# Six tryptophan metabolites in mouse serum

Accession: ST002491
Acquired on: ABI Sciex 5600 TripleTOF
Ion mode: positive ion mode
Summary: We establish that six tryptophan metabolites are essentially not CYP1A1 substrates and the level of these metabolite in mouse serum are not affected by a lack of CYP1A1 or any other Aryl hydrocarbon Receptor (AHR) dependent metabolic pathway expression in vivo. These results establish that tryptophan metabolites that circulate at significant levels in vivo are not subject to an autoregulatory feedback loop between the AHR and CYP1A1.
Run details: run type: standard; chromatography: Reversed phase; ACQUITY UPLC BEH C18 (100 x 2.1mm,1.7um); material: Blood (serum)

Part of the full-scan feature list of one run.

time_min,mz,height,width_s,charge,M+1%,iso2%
18.97,390.7733,8.8e3,55,2,62,-
18.97,781.0635,4.6e3,21,-,-,-
18.97,399.7682,4.2e3,21,-,-,-
18.97,812.5409,3.8e3,31,-,-,-
18.97,849.5267,3.5e3,21,-,-,-
18.97,823.5602,2.3e3,29,-,-,-
18.97,815.0420,1.7e3,24,-,-,-
18.97,785.0345,1.5e3,21,-,-,-
19.01,818.5871,6.7e3,17,-,-,-
19.01,771.5717,3.8e3,21,-,-,-
19.01,738.5070,2.5e3,17,-,-,-
19.01,419.7536,2.4e3,24,-,-,-
19.01,824.5725,2.3e3,31,-,-,-
19.01,829.5475,2.2e3,17,-,-,-
19.01,340.3596,1.8e3,24,-,-,-
19.01,801.5475,1.7e3,17,-,-,-
19.05,782.5688,2.7e5,59,-,-,-
19.05,398.7619,1.8e4,105,2,48,-
19.05,757.5591,8.4e3,43,-,-,-
19.05,778.0478,7.7e3,14,-,-,-
19.05,792.5714,5.8e3,17,1,57,-
19.05,744.5547,5.6e3,26,-,-,-
19.05,799.0324,4.2e3,19,-,-,-
19.05,788.0314,4.2e3,14,-,-,-
19.05,783.0833,4.2e3,24,-,-,-
19.05,411.7679,3.8e3,24,2,39,-
19.05,411.2656,3.6e3,19,1,42,-
19.05,750.5446,3.4e3,36,-,-,-
19.05,748.5296,3.4e3,24,1,53,-
19.05,766.5740,2.5e3,26,-,-,-
19.05,850.5883,2.2e3,24,-,-,-
19.05,768.5872,1.8e3,14,-,-,-
19.05,874.5683,1.5e3,17,-,-,-
19.09,794.5662,7.1e3,50,-,-,-
19.09,791.5496,4.8e3,14,-,-,-
19.09,650.4425,2.9e3,14,-,-,-
19.09,858.5841,2.6e3,10,-,-,-
19.09,791.0449,2.6e3,14,-,-,-
19.09,773.5897,2.3e3,26,-,-,-
19.09,872.5357,2.2e3,14,-,-,-
19.09,826.5927,1.6e3,10,-,-,-
19.09,273.1670,1.6e3,14,-,-,-
19.13,706.4573,3.7e3,7,-,-,-
19.13,828.5587,2.8e3,12,-,-,-
19.13,849.5497,2.7e3,21,-,-,-
19.13,800.5399,2.0e3,17,-,-,-
19.13,803.0512,1.6e3,24,-,-,-
19.17,410.7613,6.2e3,31,-,-,-
19.17,420.2530,2.7e3,17,-,-,-
19.17,407.2517,2.1e3,26,-,-,-
19.17,504.3422,1.8e3,36,-,-,-
19.17,793.0507,1.7e3,17,2,135,-
19.21,880.4716,3.2e3,12,-,-,-
19.21,402.7725,2.2e3,21,-,-,-
19.21,794.5417,2.1e3,17,-,-,-
19.29,369.3520,3.0e4,40,1,29,6
19.52,241.8842,6.3e3,17,1,22,-
19.72,246.8625,4.3e3,19,-,-,-
19.76,363.7900,2.5e3,21,-,-,-
